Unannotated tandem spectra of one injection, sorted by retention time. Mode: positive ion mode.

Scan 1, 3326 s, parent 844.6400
# M/Z	abundance
184.161	49
589.919	4
657.947	8
658.907	19
659.850	100
784.713	8
785.752	5
786.859	18
826.931	51

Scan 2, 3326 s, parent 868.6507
# M/Z	abundance
184.206	33
561.800	10
584.387	11
683.903	68
771.806	11
809.860	9
810.841	100
836.983	15
850.952	36
852.105	12

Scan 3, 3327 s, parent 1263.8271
# M/Z	abundance
280.115	24
629.945	63
741.991	25
792.858	25
924.038	41
997.467	25
1004.482	26
1071.917	33
1206.578	37
1246.447	100

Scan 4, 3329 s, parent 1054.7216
# M/Z	abundance
550.865	15
568.755	100
730.813	23
892.249	9
892.938	32
1037.084	4

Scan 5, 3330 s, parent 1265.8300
# M/Z	abundance
353.379	39
354.803	38
611.418	35
702.813	35
785.785	45
965.908	49
1158.173	39
1175.206	72
1248.506	71
1249.265	100

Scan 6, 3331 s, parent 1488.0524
# M/Z	abundance
716.764	75
717.814	35
731.800	26
746.737	15
758.818	31
772.844	100
773.829	37
784.778	16
786.933	19
941.931	37

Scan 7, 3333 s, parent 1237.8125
# M/Z	abundance
530.787	35
830.723	47
940.546	100
995.922	73
996.898	86
1051.822	50
1142.551	55
1182.187	38
1206.027	47
1220.486	73

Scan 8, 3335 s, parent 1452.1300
# M/Z	abundance
716.800	8
717.829	11
718.803	100
719.766	5
732.816	11
734.792	67
735.768	11
748.859	15
917.889	10
1393.551	5

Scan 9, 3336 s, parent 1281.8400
# M/Z	abundance
497.739	40
648.101	29
714.852	39
735.968	28
742.959	31
851.678	100
910.161	63
993.336	50
1078.812	30
1264.313	29

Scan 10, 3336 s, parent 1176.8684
# M/Z	abundance
309.382	100
310.064	11
1160.142	11

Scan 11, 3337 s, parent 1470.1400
# M/Z	abundance
734.799	87
735.781	100
736.768	21
748.786	13
749.806	15
917.850	5
918.872	7
1410.440	4

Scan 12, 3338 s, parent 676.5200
# M/Z	abundance
95.085	7
184.071	7
267.287	7
311.258	68
312.261	100
313.264	68
364.266	9
365.266	10
366.265	6
587.226	6

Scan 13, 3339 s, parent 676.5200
# M/Z	abundance
311.356	14
312.360	15
313.354	13
364.381	60
365.385	100
366.380	59
657.687	5
658.726	31

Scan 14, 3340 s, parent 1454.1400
# M/Z	abundance
718.829	88
719.816	100
720.782	21
733.840	13
734.820	56
735.800	65
736.791	13
748.809	10
749.805	14
918.877	9

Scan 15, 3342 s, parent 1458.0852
# M/Z	abundance
716.833	21
720.994	14
721.976	11
722.965	13
734.754	100
735.997	14
736.945	14
737.836	18
742.850	59
784.977	20

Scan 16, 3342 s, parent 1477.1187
# M/Z	abundance
719.823	7
734.763	72
735.779	29
742.786	21
743.803	32
744.829	100
748.822	13
758.816	14
917.932	9
1419.527	7

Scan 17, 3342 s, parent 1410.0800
# M/Z	abundance
308.150	17
692.833	100
706.949	25
718.894	73
734.794	39
736.789	42
858.962	89
859.858	46
1240.870	15
1295.346	16

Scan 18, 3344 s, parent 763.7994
# M/Z	abundance
120.966	12
146.982	11
164.008	18
184.073	100
185.077	20
186.078	13
601.516	11
623.499	19
705.478	6

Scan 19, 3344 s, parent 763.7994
# M/Z	abundance
184.136	15
577.830	5
579.786	29
623.751	100
641.846	4
705.719	65
721.728	46
722.846	4

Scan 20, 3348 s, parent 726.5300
# M/Z	abundance
335.376	13
336.363	21
337.375	7
362.381	6
390.423	85
391.402	100
392.380	42
546.674	11
707.739	20
708.733	20

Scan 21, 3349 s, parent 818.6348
# M/Z	abundance
184.190	6
631.837	13
632.846	19
633.842	100
760.836	15
800.992	4

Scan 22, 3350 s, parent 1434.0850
# M/Z	abundance
184.073	100
308.065	15
458.160	8
469.019	8
473.118	7
481.970	7
512.317	7
536.103	7
1298.178	17
1298.656	9

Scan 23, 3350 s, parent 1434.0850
# M/Z	abundance
716.856	55
717.841	83
718.796	100
719.944	21
730.918	27
734.085	31
760.886	58
761.883	66
858.888	47
884.942	90

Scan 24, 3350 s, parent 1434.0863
# M/Z	abundance
716.886	35
718.826	54
731.061	11
734.929	7
736.885	7
760.849	100
761.748	6
1051.894	6
1251.641	6
1374.647	7

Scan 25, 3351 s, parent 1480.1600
# M/Z	abundance
718.828	100
719.847	100
720.866	24
734.865	20
735.862	16
744.817	24
745.880	30
760.880	61
761.857	71
762.845	16

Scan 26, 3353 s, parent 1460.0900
# M/Z	abundance
589.710	11
716.849	11
717.997	9
718.921	100
732.956	17
742.830	75
743.729	15
744.922	16
756.857	13
760.788	71

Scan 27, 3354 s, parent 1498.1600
# M/Z	abundance
734.841	35
735.841	85
736.819	85
737.768	41
750.851	15
760.854	36
761.851	89
762.829	100
763.874	47
776.863	16

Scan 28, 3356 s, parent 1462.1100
# M/Z	abundance
717.524	5
718.800	44
719.780	8
743.981	10
744.883	38
758.986	8
760.864	12
761.859	13
884.880	100
885.884	71

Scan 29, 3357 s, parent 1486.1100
# M/Z	abundance
602.792	59
718.996	70
742.766	39
743.870	100
744.828	63
760.807	61
762.065	54
768.947	60
782.977	35
884.959	76

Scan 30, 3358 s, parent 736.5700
# M/Z	abundance
184.073	100
185.077	26
186.078	11

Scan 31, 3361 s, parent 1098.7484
# M/Z	abundance
594.838	16
612.779	100
774.700	24
936.893	37
1081.051	5

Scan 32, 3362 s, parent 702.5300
# M/Z	abundance
311.258	67
312.261	100
313.264	55
390.277	11
391.279	17
392.283	10

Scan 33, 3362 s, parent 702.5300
# M/Z	abundance
311.341	12
312.349	21
313.376	10
364.430	4
390.410	65
391.428	100
392.407	79
683.817	6
684.722	33

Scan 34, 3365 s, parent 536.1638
# M/Z	abundance
149.045	53
167.055	21
221.084	10
223.064	9
239.095	7
281.051	54
299.062	100
344.976	30
359.029	15
415.037	30

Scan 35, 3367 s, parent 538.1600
# M/Z	abundance
149.045	80
167.055	29
281.051	48
283.048	54
299.062	83
300.062	38
301.059	100
346.974	27
361.026	21
417.034	76

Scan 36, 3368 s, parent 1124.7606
# M/Z	abundance
297.323	21
505.446	42
638.835	58
680.803	22
688.614	31
801.037	100
963.046	21
1012.255	31
1077.155	20
1105.989	50

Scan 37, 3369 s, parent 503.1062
# M/Z	abundance
149.045	100
167.055	40
221.084	18
239.094	12
281.051	52
299.061	93
341.017	10
344.976	52
359.028	25
415.036	43

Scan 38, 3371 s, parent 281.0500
# M/Z	abundance
251.002	1
265.020	13
266.999	4
281.051	100

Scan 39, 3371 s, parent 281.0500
# M/Z	abundance
109.023	25
123.045	61
140.125	29
142.031	32
149.948	25
155.052	23
207.250	100
238.245	43
262.328	58
265.230	24

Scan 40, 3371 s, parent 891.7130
# M/Z	abundance
131.154	70
132.157	10
184.073	100

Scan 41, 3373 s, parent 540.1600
# M/Z	abundance
149.045	59
151.041	39
283.048	54
299.061	26
300.062	30
301.058	100
302.059	37
303.056	40
346.974	25
419.032	47

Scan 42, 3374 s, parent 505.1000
# M/Z	abundance
149.045	100
151.041	25
167.055	40
281.051	24
283.048	31
299.061	54
301.059	57
346.974	57
417.033	37
445.271	49

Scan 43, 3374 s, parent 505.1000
# M/Z	abundance
221.171	15
223.177	12
281.146	76
282.123	34
283.112	100
300.914	10
343.175	19
415.199	12
417.247	55
445.509	18

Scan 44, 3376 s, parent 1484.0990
# M/Z	abundance
720.869	6
721.812	8
742.803	8
748.764	11
760.774	100
761.729	13
785.156	6
1104.222	5
1263.705	9
1266.000	6

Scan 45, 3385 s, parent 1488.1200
# M/Z	abundance
308.203	13
718.875	15
745.001	20
786.885	20
787.971	52
788.902	14
884.990	73
885.909	52
910.899	100
911.916	50

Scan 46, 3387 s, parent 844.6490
# M/Z	abundance
184.148	100
657.834	8
658.994	17
659.845	58
784.683	6
786.046	5
786.894	47
826.789	5

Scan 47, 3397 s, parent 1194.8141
# M/Z	abundance
563.446	17
619.529	19
675.556	31
729.373	60
731.594	52
785.418	91
841.504	100
897.075	22
897.738	31
953.788	14

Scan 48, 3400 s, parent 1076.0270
# M/Z	abundance
498.431	43
665.285	33
761.954	83
806.461	44
807.350	98
913.984	100
1001.639	31
1015.996	34
1017.058	30
1059.090	35

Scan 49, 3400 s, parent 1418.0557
# M/Z	abundance
364.375	13
577.713	100
700.756	40
718.751	67
941.214	9

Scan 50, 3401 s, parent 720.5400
# M/Z	abundance
184.073	100
185.077	16
186.077	5
578.521	4
579.525	39

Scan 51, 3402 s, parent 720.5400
# M/Z	abundance
184.192	12
577.782	12
578.795	44
579.760	100

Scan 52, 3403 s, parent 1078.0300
# M/Z	abundance
395.443	24
412.506	19
569.798	28
574.756	55
592.821	100
808.422	23
838.845	20
917.044	90
1006.734	20
1060.305	28

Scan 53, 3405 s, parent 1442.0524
# M/Z	abundance
361.364	10
364.380	33
577.721	100
583.702	7
601.719	33
700.784	13
718.732	59
724.705	90
742.681	34
941.122	17

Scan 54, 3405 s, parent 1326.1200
# M/Z	abundance
539.007	8
540.954	6
760.890	6
769.838	6
786.814	100
787.934	44
788.930	36
1000.071	5
1267.996	6
1308.087	7

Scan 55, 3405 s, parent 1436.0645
# M/Z	abundance
577.748	100
578.735	77
718.719	71
719.765	56

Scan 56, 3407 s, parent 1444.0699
# M/Z	abundance
390.402	18
577.711	100
578.703	17
585.611	6
718.710	69
719.723	5
724.835	6
725.768	11
726.778	68
967.134	14

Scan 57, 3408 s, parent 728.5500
# M/Z	abundance
337.345	16
338.387	24
339.365	7
388.340	7
389.391	8
390.389	93
391.382	100
392.366	28
709.769	41
710.744	17

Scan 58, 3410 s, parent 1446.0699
# M/Z	abundance
390.399	19
577.731	56
578.700	100
579.708	52
718.805	41
719.708	61
720.755	22
726.823	34
727.808	62
728.736	23

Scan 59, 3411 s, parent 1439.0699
# M/Z	abundance
577.751	45
578.741	100
579.728	66
580.729	27
718.743	32
719.767	55
720.768	51
721.727	21

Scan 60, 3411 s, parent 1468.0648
# M/Z	abundance
390.466	36
577.809	73
578.715	57
601.771	27
718.752	50
719.855	47
742.854	25
750.848	100
751.818	80
968.176	28

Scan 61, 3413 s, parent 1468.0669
# M/Z	abundance
390.385	35
577.684	76
601.752	16
627.724	17
718.688	49
726.842	11
742.895	11
750.710	100
768.748	21
967.034	18

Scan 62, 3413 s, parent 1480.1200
# M/Z	abundance
577.837	62
627.824	32
718.797	68
719.833	30
721.141	26
754.907	19
760.854	100
761.883	85
762.922	48
787.134	21

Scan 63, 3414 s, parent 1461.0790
# M/Z	abundance
341.424	11
577.731	100
578.821	74
601.860	78
602.795	64
718.813	60
719.775	56
742.150	15
742.862	79
743.813	75

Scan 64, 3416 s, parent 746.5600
# M/Z	abundance
184.097	19
603.730	10
604.748	12
605.729	100
703.751	5

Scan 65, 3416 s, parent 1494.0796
# M/Z	abundance
390.455	21
603.752	36
627.773	87
726.763	34
734.815	39
744.833	19
750.772	40
760.842	42
768.786	100
1017.142	13

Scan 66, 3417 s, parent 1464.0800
# M/Z	abundance
577.744	43
578.739	67
579.709	29
603.797	56
604.763	100
605.773	48
719.809	40
744.762	38
745.807	73
746.799	37

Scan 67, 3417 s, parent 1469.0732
# M/Z	abundance
390.389	16
603.758	100
604.756	77
726.639	35
727.724	33
744.800	52
745.753	52
752.773	13
993.103	11
994.048	14

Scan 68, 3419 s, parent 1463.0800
# M/Z	abundance
577.774	67
578.776	59
603.791	83
604.791	100
718.725	44
719.800	33
744.817	54
745.832	61

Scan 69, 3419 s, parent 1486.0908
# M/Z	abundance
577.694	56
627.737	100
718.692	40
768.789	85

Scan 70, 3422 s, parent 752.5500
# M/Z	abundance
361.410	12
362.425	24
363.449	17
389.461	5
390.449	72
391.435	100
392.441	57
611.771	60
734.792	37

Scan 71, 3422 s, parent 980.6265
# M/Z	abundance
184.073	15
283.263	100
284.266	57
309.278	69
310.282	43
361.421	5
407.699	5
581.081	5
582.478	5
692.903	5

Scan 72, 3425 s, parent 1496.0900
# M/Z	abundance
603.783	49
604.728	75
734.840	70
735.808	74
744.698	45
745.840	57
751.835	91
752.889	50
760.802	79
761.883	100

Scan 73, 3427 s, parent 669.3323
# M/Z	abundance
277.345	6
340.125	21
651.025	9
652.373	100

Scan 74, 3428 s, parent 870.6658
# M/Z	abundance
184.112	39
615.738	5
629.812	7
684.915	5
685.894	46
810.860	6
811.903	13
812.860	100
852.820	19

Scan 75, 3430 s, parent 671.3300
# M/Z	abundance
340.188	7
341.206	7
342.184	13
652.812	14
653.698	31
654.552	100

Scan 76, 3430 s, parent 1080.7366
# M/Z	abundance
309.358	4
576.846	35
594.796	8
738.853	7
900.999	13
918.939	13
1063.001	100
1064.092	6

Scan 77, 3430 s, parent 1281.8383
# M/Z	abundance
420.806	43
457.512	39
538.632	24
630.144	35
647.567	40
787.268	26
977.391	24
1004.780	19
1168.794	28
1263.594	100

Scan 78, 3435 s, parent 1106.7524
# M/Z	abundance
455.651	54
477.673	94
604.003	81
606.496	54
618.901	61
619.961	64
805.683	60
876.961	61
944.983	87
1089.368	100

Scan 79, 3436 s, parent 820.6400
# M/Z	abundance
184.114	100
635.908	5
679.888	4
802.921	11

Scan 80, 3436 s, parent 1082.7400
# M/Z	abundance
576.863	7
577.933	13
578.849	12
596.844	4
903.026	11
920.047	5
920.970	9
1065.043	100

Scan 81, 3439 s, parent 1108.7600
# M/Z	abundance
293.109	63
408.361	58
548.551	51
572.932	65
603.870	100
622.729	65
799.814	62
1049.228	59
1073.008	93
1077.120	48

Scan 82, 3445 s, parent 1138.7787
# M/Z	abundance
389.472	35
478.780	45
538.670	36
652.709	93
950.316	44
977.090	100
1080.332	45
1092.068	38
1121.036	49
1122.253	49

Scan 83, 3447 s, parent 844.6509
# M/Z	abundance
104.107	25
184.073	100
309.281	6
603.501	5
604.517	5
659.595	16

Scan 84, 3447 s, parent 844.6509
# M/Z	abundance
589.849	9
657.891	9
658.881	11
659.880	100
786.910	34
826.871	8

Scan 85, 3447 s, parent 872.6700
# M/Z	abundance
184.123	43
246.190	17
617.783	45
687.892	98
786.924	32
787.914	51
813.853	29
814.953	100
854.920	42
856.016	12

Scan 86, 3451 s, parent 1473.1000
# M/Z	abundance
603.772	58
604.797	100
605.770	75
606.752	21
727.807	41
728.799	47
729.854	18
744.755	24
745.776	58
746.831	49

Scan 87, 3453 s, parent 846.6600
# M/Z	abundance
184.156	100
659.928	5
661.935	26
828.938	17

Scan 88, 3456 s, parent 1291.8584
# M/Z	abundance
728.645	43
954.966	55
962.060	54
1000.209	63
1001.312	100
1086.305	40
1178.943	46
1246.138	42
1264.951	59
1274.408	43

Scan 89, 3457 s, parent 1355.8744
# M/Z	abundance
666.958	8
705.388	9
718.903	14
770.742	7
786.892	100
787.959	81
788.972	15
1065.147	15
1153.212	8
1338.239	8

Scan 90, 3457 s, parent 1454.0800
# M/Z	abundance
184.073	100
249.799	7
916.254	7
1233.692	8
1262.561	10
1269.739	8
1298.456	14
1300.702	12
1309.259	9
1331.128	7

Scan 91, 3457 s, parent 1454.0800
# M/Z	abundance
364.401	44
365.381	18
718.893	27
719.905	15
726.701	58
727.771	100
728.818	58
734.820	19
735.861	15
950.155	16

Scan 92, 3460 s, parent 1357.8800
# M/Z	abundance
522.461	17
620.976	25
667.843	35
760.844	19
774.799	100
993.311	24
1036.914	16
1060.162	32
1196.202	17
1340.191	67

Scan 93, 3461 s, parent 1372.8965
# M/Z	abundance
475.538	16
761.031	12
786.850	44
787.928	100
789.029	63
790.048	25
1008.494	15
1331.655	18
1358.795	37
1360.899	12

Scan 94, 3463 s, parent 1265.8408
# M/Z	abundance
317.108	24
374.946	20
518.128	20
779.121	42
968.069	27
1019.246	20
1119.183	23
1140.177	24
1167.750	100
1184.116	20

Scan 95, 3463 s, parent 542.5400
# M/Z	abundance
256.263	5
257.267	11
266.283	7
267.287	13
268.290	6
284.294	13
285.298	22
286.301	13
506.520	6
524.530	100

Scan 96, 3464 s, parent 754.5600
# M/Z	abundance
363.436	15
364.430	27
365.444	20
390.420	65
391.429	100
392.413	53
736.869	38

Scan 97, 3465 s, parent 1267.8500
# M/Z	abundance
434.464	66
637.815	62
686.855	78
725.620	60
745.584	100
896.045	94
1019.014	59
1208.221	73
1221.185	62
1250.115	65

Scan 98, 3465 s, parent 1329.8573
# M/Z	abundance
584.988	19
744.683	11
745.939	36
746.916	29
760.066	11
761.154	12
761.905	58
774.904	16
1038.999	100
1109.262	13

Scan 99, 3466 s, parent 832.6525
# M/Z	abundance
184.113	5
246.216	13
339.403	7
494.473	100
577.636	7
647.893	6
773.793	16
774.851	7
814.849	37

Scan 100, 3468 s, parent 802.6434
# M/Z	abundance
184.125	41
185.148	14
453.444	33
499.441	40
603.835	11
661.830	26
741.796	20
744.030	14
744.867	100
784.825	31

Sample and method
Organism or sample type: Homo sapiens
Mass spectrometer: LTQ Orbitrap Velos
Time: 12 h
Method: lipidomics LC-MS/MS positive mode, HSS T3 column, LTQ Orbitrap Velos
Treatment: icMERS-CoV infection
Material: primary human airway epithelial cells
Title: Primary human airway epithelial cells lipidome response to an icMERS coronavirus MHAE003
